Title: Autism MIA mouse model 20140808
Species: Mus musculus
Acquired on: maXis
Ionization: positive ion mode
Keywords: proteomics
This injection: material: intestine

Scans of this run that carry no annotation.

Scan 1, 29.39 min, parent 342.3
"Mass","Abundance [%]"
"154.2","24"
"188.9","27"
"240.2","35"
"246.1","23"
"262.6","28"
"262.9","24"
"269.9","31"
"282.6","30"
"283.3","51"
"284.3","28"
"292.0","22"
"292.4","21"
"296.1","34"
"298.6","32"
"303.4","33"
"306.9","25"
"311.9","28"
"325.6","24"
"326.8","26"
"327.2","30"
"339.2","23"
"342.3","100"

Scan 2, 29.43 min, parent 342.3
"Mass","Abundance [%]"
"146.1","41"
"147.1","33"
"189.4","32"
"242.1","36"
"245.4","39"
"252.7","36"
"257.9","56"
"263.1","30"
"276.9","38"
"281.9","29"
"283.3","100"
"294.9","25"
"297.9","33"
"300.4","49"
"301.3","41"
"312.9","34"
"314.3","42"
"321.0","35"
"323.6","36"
"333.3","32"
"340.0","36"
"342.3","89"

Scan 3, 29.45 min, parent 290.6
"Mass","Abundance [%]"
"111.0","16"
"113.0","24"
"125.0","21"
"202.9","18"
"204.9","17"
"206.6","19"
"211.0","21"
"219.3","19"
"230.0","21"
"230.9","25"
"240.1","53"
"241.1","18"
"245.1","22"
"249.0","21"
"250.9","23"
"254.1","18"
"263.4","19"
"269.0","21"
"269.1","25"
"288.1","19"
"288.2","25"
"290.6","100"

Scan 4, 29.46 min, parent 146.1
"Mass","Abundance [%]"
"50.2","19"
"68.8","22"
"78.5","25"
"83.4","20"
"89.0","26"
"98.0","24"
"104.0","39"
"104.0","25"
"106.0","42"
"107.0","22"
"122.0","100"
"122.0","24"
"122.3","24"
"124.0","30"
"128.9","25"
"130.0","29"
"132.0","91"
"132.5","22"
"134.0","24"
"134.0","31"
"143.0","28"
"146.1","67"

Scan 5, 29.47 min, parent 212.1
"Mass","Abundance [%]"
"98.0","38"
"101.0","31"
"104.1","34"
"116.0","46"
"122.0","34"
"125.1","43"
"126.0","39"
"134.0","100"
"143.0","39"
"148.9","34"
"165.0","35"
"167.0","44"
"167.9","41"
"169.1","46"
"173.1","33"
"176.0","35"
"179.0","30"
"185.0","44"
"185.1","42"
"191.1","34"
"192.9","38"
"194.1","34"

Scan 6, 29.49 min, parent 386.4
"Mass","Abundance [%]"
"122.1","31"
"123.1","37"
"136.9","35"
"158.9","39"
"185.1","41"
"214.9","49"
"250.5","45"
"255.3","37"
"255.9","39"
"269.9","32"
"270.3","37"
"275.6","42"
"282.3","35"
"290.1","54"
"300.3","100"
"301.4","34"
"302.3","36"
"327.8","37"
"341.2","35"
"357.3","46"
"364.9","34"
"365.1","35"

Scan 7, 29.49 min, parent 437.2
"Mass","Abundance [%]"
"174.1","83"
"236.3","55"
"250.4","71"
"299.4","79"
"320.6","100"
"340.2","77"
"351.0","62"
"366.2","73"
"368.9","65"
"377.1","98"
"377.6","62"
"379.0","83"
"382.5","98"
"384.9","59"
"396.9","73"
"400.8","64"
"412.2","56"
"412.8","76"
"434.2","65"
"435.2","61"
"435.4","53"
"437.2","71"

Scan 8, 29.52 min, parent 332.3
"Mass","Abundance [%]"
"226.1","39"
"242.1","36"
"242.9","36"
"253.1","70"
"257.1","38"
"265.4","40"
"267.1","45"
"285.4","40"
"297.0","39"
"297.8","54"
"299.2","48"
"299.9","45"
"300.9","42"
"302.9","52"
"308.9","43"
"311.1","37"
"312.1","39"
"316.9","43"
"320.6","51"
"321.1","100"
"321.6","40"
"332.3","81"

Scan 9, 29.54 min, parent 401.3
"Mass","Abundance [%]"
"107.4","35"
"143.9","35"
"175.0","35"
"183.2","34"
"209.1","40"
"213.6","52"
"240.9","40"
"262.1","46"
"264.4","36"
"266.3","46"
"270.3","31"
"285.1","32"
"299.1","31"
"300.9","32"
"308.9","35"
"321.6","71"
"328.9","40"
"349.2","34"
"369.4","33"
"371.3","35"
"381.3","35"
"401.3","100"

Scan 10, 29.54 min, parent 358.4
"Mass","Abundance [%]"
"107.1","41"
"137.0","38"
"223.6","44"
"226.1","44"
"270.9","39"
"272.5","54"
"283.2","46"
"288.9","46"
"293.9","40"
"295.9","44"
"300.4","54"
"305.2","42"
"308.9","42"
"313.6","36"
"323.7","41"
"327.9","36"
"336.7","44"
"343.3","62"
"344.3","37"
"347.2","47"
"358.4","100"
"358.4","40"

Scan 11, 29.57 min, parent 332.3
"Mass","Abundance [%]"
"133.0","37"
"147.1","44"
"210.4","39"
"225.1","40"
"241.1","89"
"253.1","45"
"254.1","41"
"278.6","44"
"291.4","39"
"294.9","40"
"295.6","47"
"303.1","44"
"306.9","39"
"312.1","72"
"317.2","38"
"320.1","42"
"320.4","40"
"321.1","100"
"321.6","88"
"322.1","41"
"330.1","39"
"332.3","62"

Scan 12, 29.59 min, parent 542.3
"Mass","Abundance [%]"
"121.4","21"
"142.9","23"
"147.0","21"
"184.1","26"
"460.5","21"
"469.1","23"
"469.9","19"
"480.5","21"
"489.5","21"
"498.5","100"
"498.6","19"
"498.6","24"
"499.0","36"
"507.5","39"
"508.0","39"
"510.5","20"
"511.0","20"
"517.0","20"
"519.0","20"
"523.8","23"
"540.3","24"
"542.3","32"

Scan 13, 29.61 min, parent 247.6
"Mass","Abundance [%]"
"112.0","54"
"142.0","42"
"172.1","59"
"176.1","50"
"185.1","47"
"196.9","42"
"200.9","40"
"203.6","100"
"204.2","48"
"205.1","42"
"205.7","53"
"208.9","48"
"211.9","50"
"212.2","47"
"214.6","41"
"217.5","44"
"221.2","95"
"221.6","54"
"222.0","66"
"225.2","44"
"225.4","40"
"234.4","50"

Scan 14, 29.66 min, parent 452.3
"Mass","Abundance [%]"
"115.8","33"
"121.1","29"
"124.0","33"
"127.1","33"
"128.7","31"
"203.2","29"
"249.0","35"
"284.0","33"
"290.4","38"
"311.3","100"
"354.9","34"
"376.8","38"
"393.2","42"
"396.3","29"
"403.5","30"
"415.4","34"
"423.3","33"
"427.9","37"
"430.3","34"
"437.2","33"
"452.2","30"
"452.3","30"

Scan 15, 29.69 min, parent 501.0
"Mass","Abundance [%]"
"126.0","71"
"135.1","39"
"142.6","38"
"147.7","37"
"197.1","33"
"225.2","42"
"251.2","32"
"319.8","32"
"384.3","37"
"405.5","39"
"420.9","40"
"426.3","40"
"436.9","53"
"439.8","32"
"451.0","40"
"452.3","32"
"473.8","34"
"479.6","37"
"480.3","100"
"481.3","64"
"489.6","38"
"498.3","44"

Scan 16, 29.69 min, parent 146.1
"Mass","Abundance [%]"
"57.3","24"
"64.5","18"
"64.7","36"
"77.6","32"
"88.7","36"
"104.0","77"
"104.0","29"
"106.0","100"
"111.0","31"
"116.0","47"
"117.5","37"
"122.0","36"
"123.0","23"
"132.0","52"
"132.0","49"
"133.0","30"
"134.0","31"
"134.0","38"
"134.5","34"
"135.5","19"
"136.2","31"
"146.1","26"

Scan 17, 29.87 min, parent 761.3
"Mass","Abundance [%]"
"138.3","18"
"184.1","61"
"198.1","16"
"241.1","15"
"250.9","16"
"254.1","18"
"299.1","32"
"405.1","16"
"413.2","18"
"415.4","16"
"445.2","16"
"447.6","18"
"458.8","17"
"475.2","100"
"476.2","40"
"556.1","16"
"571.0","19"
"584.2","18"
"662.0","21"
"684.3","19"
"759.4","16"
"761.3","26"

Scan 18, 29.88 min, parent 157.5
"Mass","Abundance [%]"
"89.5","39"
"98.0","48"
"99.7","25"
"102.9","37"
"107.0","43"
"107.0","39"
"108.0","49"
"108.1","54"
"113.4","35"
"116.0","48"
"117.0","50"
"117.9","46"
"125.0","48"
"125.0","39"
"134.0","48"
"134.5","100"
"135.0","27"
"143.0","50"
"144.0","47"
"145.5","41"
"146.0","35"
"153.0","27"

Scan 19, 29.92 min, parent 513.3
"Mass","Abundance [%]"
"52.5","40"
"122.1","44"
"125.0","37"
"147.0","100"
"151.1","46"
"184.1","48"
"237.2","40"
"305.1","40"
"311.3","87"
"311.3","55"
"315.1","47"
"339.8","37"
"347.2","35"
"359.3","45"
"361.0","42"
"389.4","41"
"426.8","35"
"436.8","42"
"458.2","36"
"462.2","60"
"480.1","39"
"513.3","39"

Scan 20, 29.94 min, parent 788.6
"Mass","Abundance [%]"
"134.0","34"
"184.1","100"
"184.4","35"
"517.3","22"
"567.0","23"
"605.0","23"
"627.3","34"
"646.9","29"
"650.4","26"
"652.8","28"
"688.2","34"
"692.3","20"
"703.3","21"
"726.4","21"
"765.4","20"
"784.7","41"
"785.7","26"
"785.7","36"
"786.6","25"
"788.6","40"
"788.6","22"
"788.7","25"

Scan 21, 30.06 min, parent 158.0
"Mass","Abundance [%]"
"83.1","37"
"85.2","21"
"98.0","60"
"107.0","26"
"107.5","26"
"116.0","33"
"116.5","30"
"117.0","82"
"125.0","37"
"125.5","24"
"127.5","32"
"128.0","24"
"128.9","19"
"134.0","100"
"134.1","19"
"134.5","43"
"141.0","25"
"143.0","81"
"143.5","28"
"144.0","13"
"147.0","33"
"158.1","10"

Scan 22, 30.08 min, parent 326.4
"Mass","Abundance [%]"
"55.9","12"
"60.9","11"
"121.3","14"
"134.9","12"
"135.0","14"
"161.0","11"
"162.0","11"
"182.2","12"
"184.2","11"
"185.2","16"
"186.2","21"
"226.1","12"
"227.1","14"
"228.9","12"
"245.7","14"
"264.9","12"
"265.9","12"
"288.4","14"
"295.1","12"
"295.1","15"
"306.9","14"
"326.4","100"

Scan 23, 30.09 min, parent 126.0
"Mass","Abundance [%]"
"95.4","100"
"124.1","71"

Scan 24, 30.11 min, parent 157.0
"Mass","Abundance [%]"
"107.0","59"
"107.0","32"
"115.0","39"
"116.0","36"
"125.0","40"
"125.0","37"
"126.0","31"
"128.9","30"
"134.0","73"
"134.5","47"
"134.9","40"
"136.0","41"
"139.0","34"
"143.0","100"

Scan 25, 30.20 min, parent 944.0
"Mass","Abundance [%]"
"131.1","32"
"165.1","29"
"335.1","20"
"390.7","37"
"457.2","19"
"490.3","26"
"613.4","29"
"673.6","43"
"696.7","24"
"788.0","22"
"844.6","27"
"850.1","19"
"851.8","22"
"859.7","24"
"865.7","23"
"870.6","23"
"873.0","26"
"900.6","24"
"921.2","19"
"922.0","19"
"944.0","100"
"944.1","19"

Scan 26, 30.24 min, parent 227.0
"Mass","Abundance [%]"
"131.1","26"
"167.5","31"
"173.9","28"
"178.5","32"
"182.9","30"
"184.0","27"
"184.1","31"
"188.6","35"
"194.1","28"
"196.1","39"
"200.0","28"
"200.9","33"
"202.9","27"
"203.1","52"
"203.6","27"
"204.2","30"
"206.0","26"
"212.1","100"
"215.0","26"
"217.1","31"
"221.2","57"
"224.5","27"

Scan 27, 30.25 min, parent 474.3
"Mass","Abundance [%]"
"107.1","33"
"131.9","47"
"146.0","32"
"184.1","32"
"189.1","38"
"234.0","35"
"361.3","36"
"380.3","38"
"391.2","35"
"392.2","40"
"424.3","45"
"431.1","44"
"431.2","68"
"432.2","58"
"433.3","34"
"437.2","34"
"442.8","32"
"443.6","33"
"447.4","33"
"457.8","38"
"466.6","37"
"474.3","100"

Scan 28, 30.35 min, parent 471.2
"Mass","Abundance [%]"
"121.0","46"
"121.1","45"
"146.0","45"
"155.1","51"
"195.0","45"
"196.0","50"
"208.2","45"
"309.1","48"
"329.2","41"
"354.9","42"
"357.0","41"
"389.8","46"
"390.4","51"
"413.2","47"
"413.7","45"
"430.0","44"
"431.0","41"
"431.2","100"
"445.1","42"
"451.8","58"
"457.2","45"
"471.3","41"

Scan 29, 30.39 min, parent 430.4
"Mass","Abundance [%]"
"102.1","21"
"129.5","20"
"133.1","27"
"166.5","23"
"172.2","24"
"207.0","19"
"208.6","24"
"234.9","22"
"275.6","42"
"276.1","22"
"283.9","23"
"292.9","22"
"297.1","23"
"305.0","20"
"309.2","21"
"311.3","100"
"316.9","22"
"329.5","23"
"359.9","21"
"368.3","20"
"383.9","24"
"430.4","20"

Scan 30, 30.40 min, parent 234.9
"Mass","Abundance [%]"
"60.7","30"
"64.2","57"
"98.1","59"
"107.1","42"
"122.6","49"
"158.9","50"
"179.9","32"
"180.0","36"
"181.9","28"
"184.9","53"
"195.0","40"
"196.9","29"
"197.3","26"
"202.1","48"
"211.0","40"
"212.1","41"
"232.5","37"
"232.9","47"
"234.9","47"
"235.0","22"
"235.1","100"
"235.2","12"

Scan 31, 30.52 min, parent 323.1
"Mass","Abundance [%]"
"79.8","40"
"204.9","38"
"211.2","28"
"234.9","29"
"252.4","50"
"257.4","50"
"262.6","30"
"266.6","47"
"267.6","35"
"274.2","31"
"274.7","42"
"275.6","77"
"276.2","54"
"279.9","49"
"285.3","34"
"291.4","41"
"295.1","39"
"300.4","38"
"300.9","41"
"301.5","53"
"309.9","32"
"323.1","100"

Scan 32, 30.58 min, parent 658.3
"Mass","Abundance [%]"
"117.1","39"
"147.1","45"
"213.2","38"
"215.0","58"
"220.5","45"
"220.9","36"
"224.0","36"
"260.0","42"
"299.1","37"
"385.3","100"
"386.3","41"
"418.8","33"
"495.2","34"
"495.3","51"
"508.4","36"
"522.8","49"
"556.8","35"
"567.6","47"
"576.0","37"
"604.7","35"
"622.3","37"
"655.3","53"

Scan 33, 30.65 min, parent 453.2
"Mass","Abundance [%]"
"92.0","18"
"122.1","17"
"216.1","19"
"232.9","22"
"240.0","21"
"242.1","19"
"272.9","18"
"313.2","18"
"332.9","18"
"339.9","17"
"355.2","20"
"355.3","22"
"368.9","18"
"406.8","18"
"424.8","18"
"432.8","21"
"447.6","19"
"450.8","30"
"452.8","20"
"453.2","100"
"453.2","24"
"453.3","26"

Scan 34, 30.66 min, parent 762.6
"Mass","Abundance [%]"
"61.2","37"
"184.1","100"
"184.1","54"
"185.1","39"
"299.1","39"
"301.1","34"
"409.9","38"
"438.2","34"
"456.0","48"
"464.4","47"
"475.2","37"
"478.2","92"
"558.9","39"
"617.8","37"
"622.1","34"
"627.3","36"
"646.3","47"
"668.2","47"
"669.2","35"
"720.2","34"
"762.6","67"
"762.7","38"

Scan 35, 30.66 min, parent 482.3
"Mass","Abundance [%]"
"84.8","27"
"125.0","29"
"152.1","25"
"173.9","27"
"184.1","100"
"185.1","37"
"232.9","27"
"238.9","26"
"287.1","37"
"299.1","25"
"303.0","35"
"325.6","25"
"330.1","27"
"388.9","29"
"410.6","41"
"416.2","25"
"424.8","30"
"426.8","27"
"438.8","35"
"440.8","41"
"447.0","29"
"482.3","76"

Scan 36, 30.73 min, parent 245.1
"Mass","Abundance [%]"
"67.5","25"
"105.1","27"
"135.1","48"
"160.0","44"
"169.1","47"
"176.1","25"
"178.1","73"
"179.3","29"
"185.1","26"
"189.1","32"
"192.1","25"
"205.1","33"
"212.1","69"
"213.1","37"
"214.1","25"
"221.2","50"
"221.9","31"
"223.7","48"
"227.1","100"
"236.1","81"
"236.6","88"
"245.1","33"

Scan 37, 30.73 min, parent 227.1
"Mass","Abundance [%]"
"99.1","50"
"101.0","56"
"114.0","54"
"115.0","50"
"119.0","41"
"153.0","42"
"155.9","44"
"159.0","61"
"167.7","44"
"169.0","42"
"185.0","53"
"186.0","42"
"191.9","100"
"193.1","63"
"194.6","50"
"197.1","42"
"203.0","61"
"203.1","57"
"212.1","45"
"212.2","45"
"213.8","49"
"225.1","50"

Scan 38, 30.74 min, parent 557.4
"Mass","Abundance [%]"
"89.3","37"
"127.0","25"
"158.0","27"
"212.0","25"
"261.1","36"
"367.2","30"
"376.1","30"
"377.2","33"
"392.3","25"
"434.0","29"
"454.9","43"
"457.3","33"
"510.1","27"
"513.3","28"
"520.8","24"
"536.3","31"
"537.2","48"
"537.3","32"
"542.3","26"
"545.1","24"
"557.2","25"
"557.4","100"

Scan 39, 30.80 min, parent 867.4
"Mass","Abundance [%]"
"50.8","7"
"204.6","8"
"247.2","9"
"249.2","7"
"311.3","7"
"405.7","8"
"407.7","7"
"434.1","7"
"437.2","9"
"451.0","7"
"452.4","8"
"453.2","100"
"453.2","9"
"454.2","39"
"454.2","10"
"454.3","8"
"455.2","16"
"455.3","8"
"552.4","7"
"591.9","9"
"663.8","7"
"804.7","7"

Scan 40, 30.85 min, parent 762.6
"Mass","Abundance [%]"
"67.0","48"
"152.2","57"
"167.3","53"
"184.1","100"
"186.5","44"
"196.1","49"
"437.2","42"
"475.2","73"
"527.7","43"
"558.3","49"
"620.1","43"
"644.8","51"
"656.4","56"
"693.7","46"
"702.7","67"
"707.9","47"
"731.3","52"
"749.2","51"
"760.4","56"
"760.7","48"
"762.6","84"
"762.7","43"

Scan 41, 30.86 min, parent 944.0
"Mass","Abundance [%]"
"280.2","4"
"319.0","28"
"437.2","50"
"490.1","18"
"636.2","22"
"679.4","23"
"700.8","4"
"751.1","20"
"769.4","17"
"782.6","26"
"810.1","21"
"824.4","31"
"846.6","26"
"848.7","19"
"887.6","17"
"898.2","12"
"921.0","21"
"933.3","13"
"944.0","100"

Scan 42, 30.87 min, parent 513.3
"Mass","Abundance [%]"
"104.1","35"
"119.1","39"
"173.1","33"
"215.1","44"
"247.0","32"
"284.9","35"
"295.3","38"
"296.9","41"
"382.8","35"
"399.3","34"
"401.4","37"
"409.8","36"
"425.3","35"
"440.1","42"
"446.8","37"
"456.2","44"
"464.0","34"
"464.3","41"
"490.7","41"
"495.8","41"
"513.3","100"
"513.4","34"

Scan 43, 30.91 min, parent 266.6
"Mass","Abundance [%]"
"148.5","86"
"160.0","51"
"166.5","62"
"177.1","45"
"194.1","46"
"208.0","52"
"214.6","45"
"215.1","53"
"221.2","51"
"221.9","46"
"222.1","53"
"223.7","59"
"224.7","48"
"226.6","68"
"231.1","46"
"234.9","59"
"236.1","100"
"245.0","47"
"245.6","46"
"254.6","56"
"257.6","53"
"266.6","83"

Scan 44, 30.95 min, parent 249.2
"Mass","Abundance [%]"
"118.0","27"
"135.1","46"
"169.6","40"
"173.0","27"
"178.1","28"
"180.1","27"
"187.1","27"
"194.1","35"
"194.6","35"
"198.6","27"
"200.2","27"
"203.1","51"
"203.4","28"
"203.6","29"
"212.2","27"
"214.1","32"
"218.7","27"
"219.7","27"
"221.1","100"
"227.0","26"
"236.1","29"
"249.2","36"

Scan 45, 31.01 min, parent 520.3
"Mass","Abundance [%]"
"86.1","16"
"124.9","20"
"125.0","19"
"184.1","100"
"185.1","31"
"353.3","17"
"395.3","22"
"399.8","16"
"418.0","25"
"441.6","17"
"456.6","23"
"486.3","17"
"489.5","29"
"499.0","20"
"499.5","16"
"506.0","20"
"507.5","38"
"507.5","26"
"507.5","17"
"508.0","39"
"517.3","21"
"520.3","31"

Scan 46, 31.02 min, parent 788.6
"Mass","Abundance [%]"
"105.1","40"
"184.1","100"
"253.2","47"
"283.0","36"
"294.9","27"
"472.8","33"
"510.8","44"
"581.4","41"
"601.2","31"
"640.7","28"
"657.1","36"
"669.9","31"
"693.0","37"
"705.3","39"
"711.8","39"
"713.4","34"
"785.5","32"
"785.6","37"
"788.5","30"
"788.6","75"
"788.7","30"
"788.9","33"

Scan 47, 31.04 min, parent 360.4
"Mass","Abundance [%]"
"91.1","36"
"117.2","31"
"137.1","23"
"192.2","30"
"229.7","23"
"242.5","27"
"243.0","25"
"260.0","24"
"267.3","24"
"268.3","26"
"269.3","23"
"273.1","25"
"282.6","33"
"294.8","26"
"299.4","26"
"303.1","30"
"308.1","30"
"329.1","25"
"329.9","24"
"338.9","24"
"358.3","28"
"360.4","100"

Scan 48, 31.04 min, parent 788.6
"Mass","Abundance [%]"
"147.1","30"
"165.3","32"
"166.1","31"
"184.1","92"
"185.1","33"
"186.1","29"
"201.1","27"
"302.1","25"
"340.8","25"
"343.1","31"
"350.9","28"
"353.3","24"
"491.9","25"
"527.3","25"
"562.8","38"
"599.5","31"
"656.3","32"
"668.0","28"
"738.7","32"
"782.3","25"
"786.7","31"
"788.6","100"

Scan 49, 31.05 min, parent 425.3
"Mass","Abundance [%]"
"203.1","34"
"242.0","34"
"258.6","45"
"259.7","40"
"274.4","33"
"293.2","40"
"300.0","46"
"311.3","32"
"321.2","37"
"341.3","32"
"354.6","41"
"364.2","35"
"368.6","39"
"371.6","34"
"372.2","33"
"383.6","33"
"401.2","38"
"402.3","36"
"415.9","35"
"422.2","45"
"425.3","100"
"425.4","33"

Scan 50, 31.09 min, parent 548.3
"Mass","Abundance [%]"
"80.1","12"
"101.4","10"
"130.1","11"
"131.1","10"
"135.0","10"
"146.0","12"
"147.1","13"
"157.1","10"
"372.7","10"
"385.3","10"
"419.6","10"
"426.3","14"
"428.8","11"
"432.8","14"
"433.8","14"
"480.0","12"
"503.2","13"
"505.2","26"
"527.3","17"
"529.2","11"
"545.8","10"
"548.3","100"

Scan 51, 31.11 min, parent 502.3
"Mass","Abundance [%]"
"91.1","5"
"91.1","4"
"103.4","5"
"117.1","5"
"131.1","4"
"133.1","5"
"135.1","4"
"173.0","5"
"203.1","4"
"217.1","5"
"272.1","4"
"320.9","4"
"330.3","6"
"330.3","5"
"337.3","8"
"361.3","100"
"362.3","38"
"401.9","5"
"439.5","6"
"457.2","7"
"500.3","13"
"502.3","8"

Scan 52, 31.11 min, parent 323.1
"Mass","Abundance [%]"
"59.2","19"
"157.0","17"
"164.2","17"
"259.2","16"
"259.8","18"
"267.4","21"
"269.6","24"
"273.6","20"
"274.1","23"
"279.1","21"
"279.7","25"
"280.2","24"
"286.6","23"
"286.9","17"
"291.9","21"
"300.1","17"
"301.6","16"
"302.6","26"
"307.6","17"
"308.4","19"
"313.2","23"
"323.1","100"

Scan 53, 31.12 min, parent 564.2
"Mass","Abundance [%]"
"124.8","12"
"125.0","10"
"163.0","10"
"168.1","10"
"184.1","100"
"184.1","10"
"193.0","11"
"270.6","10"
"337.3","10"
"348.2","10"
"367.2","10"
"385.2","10"
"391.5","10"
"392.1","11"
"395.1","11"
"428.9","10"
"429.9","13"
"473.2","17"
"477.2","10"
"504.2","12"
"511.3","11"
"523.5","10"

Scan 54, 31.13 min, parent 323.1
"Mass","Abundance [%]"
"157.1","18"
"193.0","19"
"197.0","20"
"214.0","16"
"225.1","16"
"226.6","19"
"229.1","16"
"235.7","16"
"236.1","19"
"237.6","16"
"260.6","22"
"264.6","20"
"279.7","20"
"280.1","15"
"286.6","21"
"289.7","19"
"295.6","19"
"301.8","22"
"309.2","18"
"321.3","16"
"321.6","20"
"323.1","100"

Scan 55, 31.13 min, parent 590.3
"Mass","Abundance [%]"
"166.1","35"
"213.1","25"
"246.5","33"
"280.2","25"
"341.1","28"
"371.0","25"
"391.2","29"
"478.1","25"
"482.3","29"
"489.8","25"
"497.2","26"
"503.9","31"
"518.7","35"
"522.3","34"
"531.3","67"
"544.1","33"
"546.0","28"
"557.2","29"
"572.1","24"
"587.8","35"
"588.2","25"
"590.3","100"

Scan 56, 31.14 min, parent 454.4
"Mass","Abundance [%]"
"135.0","41"
"207.4","37"
"213.5","39"
"226.2","31"
"251.6","35"
"281.1","31"
"282.6","46"
"288.7","33"
"288.9","52"
"303.7","35"
"322.1","35"
"351.1","32"
"371.0","47"
"372.8","35"
"385.6","43"
"400.3","41"
"420.4","38"
"422.7","54"
"449.7","41"
"452.3","38"
"454.4","100"
"454.4","40"

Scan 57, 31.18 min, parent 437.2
"Mass","Abundance [%]"
"118.9","35"
"141.0","35"
"197.0","47"
"203.4","41"
"233.1","37"
"270.6","53"
"270.6","52"
"271.1","38"
"271.2","39"
"305.1","44"
"315.8","38"
"340.9","42"
"343.2","38"
"376.2","46"
"378.8","48"
"383.3","38"
"391.6","38"
"399.1","36"
"408.8","48"
"414.9","38"
"437.2","100"
"437.2","41"

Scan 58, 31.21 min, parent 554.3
"Mass","Abundance [%]"
"169.1","32"
"184.1","38"
"185.1","32"
"277.9","37"
"313.3","33"
"356.5","34"
"391.8","37"
"396.3","34"
"399.9","34"
"409.6","30"
"412.6","30"
"478.6","33"
"480.3","72"
"486.7","36"
"500.0","31"
"510.8","45"
"521.3","31"
"521.8","39"
"530.3","34"
"542.3","41"
"551.3","31"
"554.3","100"

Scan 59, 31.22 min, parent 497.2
"Mass","Abundance [%]"
"117.1","37"
"119.1","36"
"129.1","41"
"171.1","36"
"175.1","39"
"185.1","42"
"193.0","35"
"211.0","36"
"232.0","39"
"240.9","32"
"305.7","45"
"337.6","34"
"342.4","41"
"361.3","100"
"399.9","35"
"429.8","45"
"440.0","38"
"442.3","35"
"470.8","38"
"478.3","36"
"479.2","35"
"483.2","36"

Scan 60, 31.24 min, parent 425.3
"Mass","Abundance [%]"
"149.3","16"
"160.6","16"
"162.9","16"
"209.2","17"
"215.1","29"
"228.5","16"
"238.1","16"
"280.6","22"
"311.9","21"
"320.7","23"
"326.9","19"
"347.0","21"
"355.6","18"
"359.6","21"
"362.2","25"
"371.2","16"
"377.1","21"
"377.6","19"
"400.8","17"
"406.4","16"
"414.8","18"
"425.3","100"

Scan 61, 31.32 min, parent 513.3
"Mass","Abundance [%]"
"125.0","21"
"174.9","30"
"251.2","22"
"253.2","22"
"261.1","21"
"279.2","22"
"283.9","23"
"303.1","57"
"305.2","23"
"311.9","22"
"314.3","22"
"332.9","25"
"339.3","35"
"343.1","21"
"392.9","24"
"421.8","22"
"456.8","23"
"459.8","32"
"467.7","25"
"482.3","22"
"513.3","100"
"513.4","29"

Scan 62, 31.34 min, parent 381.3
"Mass","Abundance [%]"
"104.1","26"
"108.0","26"
"126.4","31"
"174.1","21"
"184.1","26"
"198.8","20"
"210.1","22"
"232.9","33"
"258.2","22"
"310.9","26"
"313.2","22"
"320.2","32"
"333.6","25"
"338.9","20"
"343.5","25"
"344.8","23"
"358.6","26"
"359.3","22"
"363.3","22"
"379.6","20"
"381.3","100"
"381.3","28"

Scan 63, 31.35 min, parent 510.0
"Mass","Abundance [%]"
"81.1","75"
"154.9","69"
"156.4","76"
"162.0","55"
"303.1","78"
"310.3","65"
"377.0","78"
"379.2","64"
"396.9","64"
"406.9","67"
"420.2","71"
"426.2","75"
"438.9","71"
"444.8","100"
"474.8","56"
"478.0","56"
"481.7","78"
"485.8","56"
"497.2","64"
"507.3","80"
"507.6","91"
"508.3","58"
